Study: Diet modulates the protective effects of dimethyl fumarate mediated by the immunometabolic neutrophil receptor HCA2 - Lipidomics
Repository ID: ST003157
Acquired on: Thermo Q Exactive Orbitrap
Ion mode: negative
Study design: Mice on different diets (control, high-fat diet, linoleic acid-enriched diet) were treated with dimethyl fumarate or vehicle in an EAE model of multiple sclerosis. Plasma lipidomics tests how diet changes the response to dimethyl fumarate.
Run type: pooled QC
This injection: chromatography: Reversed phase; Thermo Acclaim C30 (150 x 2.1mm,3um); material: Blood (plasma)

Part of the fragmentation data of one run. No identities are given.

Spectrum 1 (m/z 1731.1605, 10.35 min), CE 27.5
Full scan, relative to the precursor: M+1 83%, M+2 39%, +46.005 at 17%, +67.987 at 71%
MZ	norm. int.
125.216	4558
149.157	5337
183.256	6030
215.691	6680
330.957	6895
373.494	7158
421.768	7227
458.567	9810
641.548	8335
757.815	10000

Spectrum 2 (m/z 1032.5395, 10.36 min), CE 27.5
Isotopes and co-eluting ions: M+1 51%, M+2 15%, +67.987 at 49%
MZ	norm. int.
91.973	2732
91.979	1268
112.987	10000
160.075	972
619.069	861
754.494	953
968.969	1029

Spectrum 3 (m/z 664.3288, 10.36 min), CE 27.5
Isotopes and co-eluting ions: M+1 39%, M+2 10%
MZ	norm. int.
61.909	2900
91.971	3306
91.977	10000
137.907	3367
146.940	7656
154.138	3684
167.125	3718
190.930	4377
196.004	3467
365.748	3699
461.336	3552
519.502	4006
580.159	3835

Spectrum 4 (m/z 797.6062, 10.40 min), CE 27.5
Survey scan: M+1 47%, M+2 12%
MZ	norm. int.
60.917	551
91.972	1569
91.979	1282
161.033	564
241.218	3323
281.243	528
288.293	10000

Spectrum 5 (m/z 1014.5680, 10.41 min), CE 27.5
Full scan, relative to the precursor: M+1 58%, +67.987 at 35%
MZ	norm. int.
85.107	275
91.973	2214
91.980	753
108.914	278
112.987	10000
150.982	296
167.895	297
206.206	339

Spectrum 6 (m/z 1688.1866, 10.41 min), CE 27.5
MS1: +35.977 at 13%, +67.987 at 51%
MZ	norm. int.
123.230	1639
171.374	1898
201.175	2065
232.329	2153
281.249	3479
283.266	2820
305.249	10000
634.399	2810
693.361	3059
819.574	3506
1323.436	4009

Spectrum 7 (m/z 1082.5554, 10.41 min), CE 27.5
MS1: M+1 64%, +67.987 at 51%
MZ	norm. int.
91.978	1610
112.987	10000
120.467	467
120.477	570
180.972	841

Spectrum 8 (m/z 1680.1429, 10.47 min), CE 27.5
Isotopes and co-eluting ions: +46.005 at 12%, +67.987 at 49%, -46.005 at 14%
MZ	norm. int.
131.305	3584
134.053	3018
181.498	3679
224.943	4058
283.938	5073
416.351	5063
433.812	5439
1105.342	6084
1114.033	6270
1304.139	7266
1480.705	6499
1593.835	10000

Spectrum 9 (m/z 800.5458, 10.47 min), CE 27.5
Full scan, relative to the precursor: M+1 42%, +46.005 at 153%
MZ	norm. int.
91.973	1792
91.979	1338
188.802	577
188.826	532
279.233	628
281.249	10000

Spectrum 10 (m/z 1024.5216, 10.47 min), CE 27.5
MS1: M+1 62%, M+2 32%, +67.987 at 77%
MZ	norm. int.
91.973	10000
126.007	2440
547.021	3118
1001.029	2947

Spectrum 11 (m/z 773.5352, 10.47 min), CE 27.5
MZ	norm. int.
68.072	652
87.945	749
91.977	2473
216.942	768
268.855	878
279.233	10000
283.265	1997
415.215	795

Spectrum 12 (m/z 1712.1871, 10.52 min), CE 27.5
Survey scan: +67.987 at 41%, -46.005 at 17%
MZ	norm. int.
121.646	2439
122.893	2605
189.367	2986
277.845	4729
283.266	10000
327.233	7539
393.182	4766
441.783	4121
1347.140	6270
1381.360	6606
